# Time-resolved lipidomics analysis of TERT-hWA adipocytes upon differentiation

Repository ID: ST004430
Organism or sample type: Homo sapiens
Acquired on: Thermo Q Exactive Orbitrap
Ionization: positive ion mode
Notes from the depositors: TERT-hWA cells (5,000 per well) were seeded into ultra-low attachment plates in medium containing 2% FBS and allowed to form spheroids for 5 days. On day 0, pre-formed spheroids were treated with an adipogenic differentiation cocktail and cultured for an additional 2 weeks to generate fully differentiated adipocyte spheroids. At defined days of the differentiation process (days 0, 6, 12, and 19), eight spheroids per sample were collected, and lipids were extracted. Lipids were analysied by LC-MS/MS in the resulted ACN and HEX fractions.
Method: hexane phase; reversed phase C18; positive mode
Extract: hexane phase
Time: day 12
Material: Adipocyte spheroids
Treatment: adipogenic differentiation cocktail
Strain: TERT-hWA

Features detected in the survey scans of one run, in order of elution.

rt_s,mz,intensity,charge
1782,483.8657,5.0e4,-
1784,822.7540,4.5e4,-
1787,462.1471,9.3e4,-
1787,320.2434,5.2e4,-
1790,293.2097,7.7e4,-
1790,400.8847,6.5e4,-
1790,557.4459,6.4e4,-
1790,480.1585,6.0e4,-
1790,325.2925,5.1e4,-
1790,284.2223,5.0e4,-
1792,398.8879,1.7e5,-
1792,338.2324,7.7e4,-
1792,327.1418,7.4e4,-
1792,283.1755,5.7e4,-
1792,385.1834,4.8e4,-
1795,320.3162,7.0e4,-
1795,262.1653,6.9e4,-
1795,356.3891,5.7e4,-
1795,281.1364,5.1e4,-
1795,363.3109,4.8e4,-
1800,258.1704,5.5e4,-
1800,300.2168,4.6e4,-
1803,312.2386,4.0e4,-
1806,359.8592,8.3e4,-
1806,290.1602,5.2e4,-
1806,310.2007,5.1e4,-
1806,493.8943,5.1e4,-
1808,272.1494,1.2e5,-
1808,497.4249,8.1e4,-
1808,478.1788,7.7e4,-
1808,416.3740,5.4e4,-
1808,281.8429,5.1e4,-
1811,305.2529,1.4e5,-
1811,571.4616,9.5e4,-
1811,468.8156,7.7e4,-
1811,385.2353,7.6e4,-
1811,458.8442,5.7e4,-
1811,369.2975,4.9e4,-
1813,524.8346,6.5e4,-
1813,362.2274,3.8e4,-
1813,456.2304,3.8e4,-
1816,495.8345,7.5e4,-
1816,538.1453,4.6e4,-
1816,322.2957,4.2e4,-
1819,468.3901,3.0e5,-
1819,301.9007,1.2e5,-
1819,317.1943,5.2e4,-
1819,371.1015,4.6e4,-
1819,432.2813,4.2e4,-
1821,279.1797,1.2e5,-
1821,260.1496,5.8e4,-
1821,497.8314,4.7e4,-
1821,585.4773,4.3e4,-
1821,338.3421,3.9e4,-
1824,313.1621,9.3e4,-
1824,308.9405,8.7e4,-
1824,283.1156,6.8e4,-
1824,577.5393,4.4e4,-
1827,268.1757,7.5e4,-
1827,274.1646,7.1e4,-
1827,551.8535,5.0e4,-
1827,368.4255,4.3e4,-
1827,389.1123,4.1e4,-
1832,750.5593,1.1e5,-
1832,332.3315,4.9e4,-
1832,295.2632,4.8e4,-
1835,260.1940,8.9e4,-
1835,283.2264,7.1e4,-
1835,519.3606,5.1e4,-
1835,485.3597,5.0e4,-
1837,278.2693,5.8e4,-
1837,402.3581,4.6e4,-
1840,290.1601,4.6e4,-
1840,277.2157,4.0e4,-
1842,371.8850,6.2e4,-
1842,548.3761,4.4e4,-
1842,390.8561,4.0e4,-
1845,299.1469,1.4e5,-
1848,419.3519,5.2e4,-
1848,631.8095,5.1e4,-
1853,281.1364,6.1e4,-
1853,832.2414,5.0e4,-
1853,320.2070,4.7e4,-
1853,736.5436,4.4e4,-
1853,366.2531,4.2e4,-
1856,364.2336,4.8e4,-
1858,266.8500,4.8e4,-
1858,279.1937,4.4e4,-
1861,442.3030,8.5e4,-
1861,265.1420,7.7e4,-
1861,429.2616,7.7e4,-
1861,309.1678,5.8e4,-
1861,493.4451,4.9e4,-
1861,345.8978,4.5e4,-
1861,322.8687,4.4e4,-
1864,276.2174,6.4e4,-
1864,295.1156,6.1e4,-
1864,339.1418,5.7e4,-
1864,470.3334,5.0e4,-
1866,266.1966,4.7e4,-
1866,672.7779,4.1e4,-
1869,257.2113,4.1e4,-
1872,342.8690,2.1e5,-
1872,264.2536,1.9e5,-
1872,470.2464,8.6e4,-
1872,513.4197,7.8e4,-
1872,563.8221,6.9e4,-
1872,414.1836,5.2e4,-
1872,272.2224,4.9e4,-
1872,330.2641,4.4e4,-
1872,553.1980,4.4e4,-
1872,365.3461,4.4e4,-
1875,686.4400,9.0e4,-
1877,317.1361,5.9e4,-
1877,386.2822,4.5e4,-
1880,309.2040,2.9e5,-
1880,352.2340,5.5e4,-
1880,363.2314,5.0e4,-
1880,291.1941,5.0e4,-
1880,748.8546,4.1e4,-
1882,540.4476,1.7e5,-
1882,391.1076,8.8e4,-
1882,641.8384,8.7e4,-
1882,295.2632,5.3e4,-
1882,402.3582,5.2e4,-
1882,325.2924,4.6e4,-
1885,297.1313,5.5e4,-
1885,257.1749,5.2e4,-
1885,258.2068,4.0e4,-
1888,466.8756,1.5e5,-
1888,425.2153,1.1e5,-
1888,493.8944,6.0e4,-
1888,556.9441,5.0e4,-
1888,300.2536,4.3e4,-
1890,554.4633,3.0e5,-
1890,497.3980,6.5e4,-
1890,325.1628,6.3e4,-
1890,334.1863,5.9e4,-
1890,311.1844,5.3e4,-
1890,773.2757,5.0e4,-
1890,377.2688,5.0e4,-
1890,300.1137,4.7e4,-
1890,736.5436,4.4e4,-
1890,421.8890,3.9e4,-
1893,336.1290,1.8e5,-
1893,406.7857,6.3e4,-
1893,284.2222,4.6e4,-
1893,429.3194,4.5e4,-
1893,701.2554,4.2e4,-
1896,352.9829,8.5e4,-
1896,468.8727,5.6e4,-
1896,410.9402,5.1e4,-
1896,257.2114,4.5e4,-
1898,546.8320,1.8e5,-
1898,587.5492,1.3e5,1
1898,261.2427,9.6e4,-
1898,331.2233,9.3e4,-
1898,462.1471,7.9e4,-
1898,295.1518,6.9e4,-
1898,366.2530,5.9e4,-
1898,631.8097,5.4e4,-
1901,274.8816,1.3e5,-
1901,286.9075,1.1e5,-
1901,267.1206,1.0e5,-
1901,306.9434,9.8e4,-
1901,626.2372,8.4e4,-
1901,498.4006,5.6e4,-
1901,470.3332,5.1e4,-
1901,493.4450,4.9e4,-
1904,429.8439,6.0e4,-
1904,585.3761,5.2e4,-
1906,284.9935,1.1e5,-
1906,277.1782,6.0e4,-
1906,571.4339,5.1e4,-
1906,267.2686,4.9e4,-
1906,280.1756,4.8e4,-
1906,666.6878,4.5e4,-
1906,300.2169,4.4e4,-
1909,410.8567,2.7e5,-
1909,698.2558,2.2e5,-
1909,430.2441,7.6e4,-
1909,604.7905,5.7e4,-
1909,297.2791,5.6e4,-
1909,752.7913,5.2e4,-
1909,322.8686,4.5e4,-
1909,702.5370,4.2e4,-
1912,569.4339,4.2e5,-
1912,441.2982,3.0e5,-
1912,614.8193,1.3e5,-
1912,276.8787,9.5e4,-
1912,606.7878,5.6e4,-
1912,555.1772,4.4e4,-
1914,414.1837,4.7e4,-
1917,415.2729,1.1e5,-
1917,385.1834,4.1e4,-
1920,251.1270,9.9e4,-
1920,684.8040,6.7e4,-
1920,315.1497,6.4e4,-
1920,297.1688,5.6e4,-
1920,304.1757,4.6e4,-
